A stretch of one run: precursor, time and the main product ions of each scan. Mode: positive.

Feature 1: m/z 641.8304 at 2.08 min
LARGE, above 20% of base peak: 86.097, 129.103, 157.138, 217.086, 317.169, 438.744, 447.250, 447.755, 448.255, 448.754, 557.613, 557.938, 558.283, 590.280, 638.309, 641.824 | SMALL, below 20%: 84.045, 136.079, 169.099, 183.113, 195.114, 198.120, 235.106, 243.143, 288.119, 375.165, 428.224, 516.976, 548.960, 558.613, 622.820, 633.306, 638.541, 638.658, 639.843, 639.992

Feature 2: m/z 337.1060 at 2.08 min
LARGE, above 20% of base peak: 337.105 | SMALL, below 20%: 81.037, 115.042, 131.049, 132.068, 135.029, 143.121, 171.080, 173.128, 200.231, 202.055, 204.124, 222.072, 226.854, 235.094, 250.131, 263.011, 264.026, 265.040, 268.959, 272.024, 290.089, 291.109, 294.096, 296.979, 299.917, 300.086, 304.973, 308.061, 321.131, 335.257

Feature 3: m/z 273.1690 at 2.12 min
LARGE, above 20% of base peak: 273.169 | SMALL, below 20%: 75.011, 88.084, 130.066, 140.108, 153.132, 154.940, 170.104, 178.954, 182.149, 182.855, 198.098, 199.078, 200.984, 214.967, 217.081, 221.087, 228.074, 236.132, 238.041, 244.026, 248.969, 254.085, 260.200, 267.905, 271.153

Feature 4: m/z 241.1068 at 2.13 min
LARGE, above 20% of base peak: 241.107 | SMALL, below 20%: 97.105, 170.976, 173.056, 180.084, 187.973, 197.009, 197.119, 203.106, 205.021, 218.014, 222.208, 225.097

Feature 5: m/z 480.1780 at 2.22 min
LARGE, above 20% of base peak: 171.085, 173.098, 230.098, 248.111, 333.128, 334.136, 405.150, 480.185 | SMALL, below 20%: 115.055, 141.101, 143.085, 145.011, 155.085, 162.024, 167.008, 169.100, 173.131, 207.068, 211.122, 234.092, 243.131, 251.126, 259.107, 279.163, 321.122, 331.164, 332.133, 333.043, 349.182, 387.117, 395.204, 411.314, 434.272, 450.232, 477.672, 478.222

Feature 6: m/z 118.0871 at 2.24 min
LARGE, above 20% of base peak: 118.088 | SMALL, below 20%: 77.650

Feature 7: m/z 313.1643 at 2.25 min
LARGE, above 20% of base peak: 149.061, 313.162 | SMALL, below 20%: 119.045, 121.065, 132.012, 150.066, 171.113, 178.940, 185.045, 186.061, 195.077, 197.043, 201.082, 203.027, 208.129, 209.088, 210.899, 219.057, 239.038, 241.043, 245.074, 251.090, 264.139, 268.076, 272.168, 273.027, 275.118, 275.202, 277.009, 279.066, 283.181, 285.094, 287.958, 289.053, 311.092, 311.129

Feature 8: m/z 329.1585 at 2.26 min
LARGE, above 20% of base peak: 329.158 | SMALL, below 20%: 84.077, 105.026, 118.926, 130.068, 146.032, 149.096, 162.023, 178.121, 178.989, 193.093, 200.970, 202.077, 219.020, 222.130, 225.080, 230.925, 243.122, 255.103, 256.991, 257.018, 268.019, 276.236, 295.074, 295.116, 312.087, 313.165, 314.671, 315.111, 327.217

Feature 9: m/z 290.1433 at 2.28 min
LARGE, above 20% of base peak: 273.125, 290.147 | SMALL, below 20%: 87.026, 90.939, 97.066, 102.055, 105.003, 109.107, 121.065, 126.037, 135.079, 140.115, 151.051, 177.072, 186.149, 195.086, 210.048, 213.111, 213.231, 215.023, 221.062, 223.981, 225.058, 226.978, 229.000, 244.929, 257.134, 258.124, 266.942, 267.065, 267.898, 268.045, 269.027, 271.974, 274.124

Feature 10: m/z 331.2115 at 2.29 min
LARGE, above 20% of base peak: 331.213 | SMALL, below 20%: 109.066, 109.096, 110.105, 127.113, 128.988, 132.055, 139.025, 140.068, 142.088, 149.060, 149.101, 156.046, 156.979, 162.137, 168.077, 174.986, 182.050, 201.005, 223.097, 235.091, 255.097, 256.034, 257.968, 268.242, 283.916, 285.141, 286.158, 291.058, 299.142, 302.018, 308.905, 313.054, 315.127, 316.152, 328.183

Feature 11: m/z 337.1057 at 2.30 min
LARGE, above 20% of base peak: 337.111 | SMALL, below 20%: 123.059, 126.095, 154.026, 171.066, 181.014, 183.066, 189.111, 191.060, 211.079, 214.985, 226.151, 231.158, 247.092, 248.038, 251.138, 253.162, 267.042, 279.917, 280.161, 288.838, 289.092, 294.216, 300.144, 300.938, 303.000, 316.087, 320.192

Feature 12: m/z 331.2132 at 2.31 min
LARGE, above 20% of base peak: 329.196, 331.211 | SMALL, below 20%: 109.102, 127.112, 128.073, 140.054, 141.973, 149.064, 150.064, 155.119, 156.103, 162.015, 165.051, 169.022, 183.973, 184.923, 186.114, 192.958, 207.015, 219.122, 249.154, 259.015, 271.187, 274.834, 282.181, 284.017, 290.128, 291.005, 297.125, 301.788, 308.022, 310.091, 314.083, 325.971, 329.117, 329.284

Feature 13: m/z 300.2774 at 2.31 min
LARGE, above 20% of base peak: 140.144, 300.281 | SMALL, below 20%: 97.990, 129.044, 136.089, 136.143, 167.012, 168.104, 171.127, 172.123, 177.018, 180.116, 188.069, 209.150, 221.032, 231.104, 234.887, 235.173, 236.146, 240.110, 257.248, 259.011, 259.187, 261.189, 262.196, 263.023, 263.733, 264.175, 264.234, 283.099, 291.955, 297.029

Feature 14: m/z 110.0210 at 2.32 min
LARGE, above 20% of base peak: 87.006, 96.014, 99.014, 105.019

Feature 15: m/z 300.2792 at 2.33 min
LARGE, above 20% of base peak: 140.144, 300.280 | SMALL, below 20%: 98.103, 99.027, 123.115, 133.067, 142.152, 146.953, 182.975, 187.043, 189.020, 193.145, 195.123, 209.153, 210.038, 215.117, 227.182, 228.078, 228.155, 235.168, 237.036, 239.121, 241.097, 241.166, 245.014, 256.159, 264.242, 266.254, 268.973, 269.168, 277.013, 277.927, 284.245, 289.860

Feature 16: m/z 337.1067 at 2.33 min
LARGE, above 20% of base peak: 337.104 | SMALL, below 20%: 80.051, 84.084, 91.023, 105.070, 135.086, 145.102, 154.051, 154.913, 167.163, 182.082, 188.126, 199.100, 203.024, 207.962, 208.139, 211.172, 216.028, 231.079, 231.868, 238.120, 243.146, 245.034, 251.085, 252.182, 253.050, 262.125, 267.006, 281.138, 283.093, 290.068, 300.277, 307.013, 318.898, 335.175

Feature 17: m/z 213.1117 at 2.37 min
LARGE, above 20% of base peak: 213.111 | SMALL, below 20%: 84.959, 95.084, 99.051, 125.986, 133.083, 143.998, 150.898, 151.118, 162.008, 165.003, 170.153, 171.067, 172.119, 174.952, 185.024, 188.987, 191.059, 197.078, 207.040

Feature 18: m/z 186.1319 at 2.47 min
LARGE, above 20% of base peak: 145.103, 163.118, 181.126, 186.134 | SMALL, below 20%: 74.951, 79.020, 117.076, 123.118, 125.060, 127.099, 128.986, 153.963, 155.047, 157.027, 161.911, 162.055, 162.971, 163.003, 164.062, 165.013, 165.118, 181.954

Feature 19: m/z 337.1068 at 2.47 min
LARGE, above 20% of base peak: 337.108 | SMALL, below 20%: 95.051, 113.088, 123.053, 171.038, 172.112, 199.145, 206.896, 237.086, 240.078, 249.068, 256.138, 274.983, 276.913, 277.124, 278.989, 290.258, 296.010, 301.016, 304.113, 311.333, 321.908, 323.039, 324.130, 330.965, 334.393, 335.161, 335.222

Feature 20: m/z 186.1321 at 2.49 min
LARGE, above 20% of base peak: 117.987, 163.117, 181.124, 186.134 | SMALL, below 20%: 75.026, 79.020, 80.019, 99.063, 117.971, 127.095, 127.112, 128.087, 139.076, 140.065, 141.020, 141.074, 143.058, 145.101, 146.097, 156.035, 157.077, 163.003, 164.063, 164.120, 165.054, 167.098, 172.934, 178.016, 183.021

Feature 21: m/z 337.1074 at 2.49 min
LARGE, above 20% of base peak: 337.103 | SMALL, below 20%: 84.044, 93.071, 111.057, 112.026, 123.048, 151.078, 158.930, 162.974, 177.930, 181.088, 185.072, 191.025, 204.042, 219.177, 225.082, 235.945, 237.074, 240.056, 244.971, 252.125, 253.163, 260.977, 273.005, 287.078, 289.098, 301.158, 307.069, 310.028, 315.069, 315.950, 316.973, 328.923, 335.025, 335.179

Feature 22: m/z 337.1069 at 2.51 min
LARGE, above 20% of base peak: 337.104 | SMALL, below 20%: 113.057, 133.072, 161.096, 161.137, 166.085, 183.163, 184.924, 187.115, 190.964, 194.982, 201.957, 202.124, 202.982, 205.064, 207.136, 211.012, 212.016, 219.019, 221.043, 234.198, 235.054, 240.979, 253.019, 253.979, 254.199, 255.157, 260.082, 287.070, 305.053, 311.068, 312.098, 312.990, 326.001, 334.044, 335.019

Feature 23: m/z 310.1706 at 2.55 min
LARGE, above 20% of base peak: 138.022, 198.042, 310.170 | SMALL, below 20%: 111.083, 120.011, 139.032, 140.019, 197.979, 199.047, 200.037, 219.057, 220.070, 263.134, 286.330

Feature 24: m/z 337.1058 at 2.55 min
LARGE, above 20% of base peak: 337.108 | SMALL, below 20%: 142.032, 144.107, 158.005, 162.995, 175.056, 180.180, 181.110, 184.096, 191.903, 218.164, 233.157, 242.105, 255.093, 263.248, 278.181, 279.883, 282.026, 283.027, 291.059, 292.193, 294.365, 303.116, 319.103, 320.861, 332.959, 335.151, 335.199

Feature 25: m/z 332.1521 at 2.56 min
LARGE, above 20% of base peak: 149.060, 160.004, 332.156 | SMALL, below 20%: 103.070, 114.058, 128.060, 146.061, 161.008, 171.015, 172.008, 174.963, 186.093, 193.020, 199.061, 202.016, 220.027, 220.077, 228.074, 229.075, 239.045, 241.053, 253.204, 260.064, 263.082, 268.889, 272.099, 274.091, 286.254, 288.939, 291.074, 300.925, 306.855, 313.173, 314.198, 328.871, 330.158

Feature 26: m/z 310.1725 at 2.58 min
LARGE, above 20% of base peak: 138.022, 198.046, 308.217, 310.174 | SMALL, below 20%: 74.933, 113.090, 115.038, 131.004, 140.006, 146.998, 149.924, 156.005, 159.021, 162.029, 182.088, 191.108, 199.035, 199.053, 204.958, 217.162, 219.174, 229.002, 234.148, 239.051, 249.146, 255.043, 257.090, 267.026, 273.979, 274.094, 294.242

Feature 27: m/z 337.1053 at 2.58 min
LARGE, above 20% of base peak: 83.060, 129.068, 131.053, 151.076, 179.021, 184.059, 185.048, 191.012, 195.099, 205.955, 214.991, 216.895, 216.972, 220.958, 224.133, 226.074, 229.174, 233.970, 235.030, 239.191, 245.071, 251.085, 263.045, 263.229, 272.886, 275.116, 283.023, 287.978, 292.191, 308.235, 312.028, 319.156, 333.900, 335.127, 335.270

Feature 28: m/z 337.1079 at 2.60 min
LARGE, above 20% of base peak: 290.258, 337.107 | SMALL, below 20%: 129.069, 149.137, 163.113, 177.001, 181.129, 195.127, 221.110, 226.065, 229.084, 243.071, 248.083, 253.057, 262.140, 263.249, 264.977, 265.087, 273.094, 287.003, 291.235, 292.274, 293.104, 297.113, 299.139, 301.180, 321.206, 323.985, 333.970, 335.183, 335.218

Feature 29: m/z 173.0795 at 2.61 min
LARGE, above 20% of base peak: 149.939, 150.015, 173.079 | SMALL, below 20%: 81.069, 104.012, 114.973, 122.018, 127.087, 132.008, 139.107, 141.099, 146.962, 149.962, 155.126, 163.076

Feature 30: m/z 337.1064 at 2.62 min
LARGE, above 20% of base peak: 337.107 | SMALL, below 20%: 87.045, 95.049, 99.082, 105.034, 113.134, 120.013, 150.983, 152.070, 152.977, 174.080, 191.026, 198.965, 201.163, 212.032, 220.873, 229.081, 234.904, 234.983, 245.156, 249.016, 249.184, 253.008, 255.086, 263.254, 282.208, 283.088, 294.088, 296.967, 298.139, 300.180, 319.299, 326.671, 335.215, 335.235

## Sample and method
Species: Mus musculus
Mass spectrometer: Bruker impact HD (Q-TOF)
Time: embryonic day 17.5
Material: fetal brain
Study: Maternal and fetal metabolites during MIA (mouse) Streptomycin/control E17.5
MassIVE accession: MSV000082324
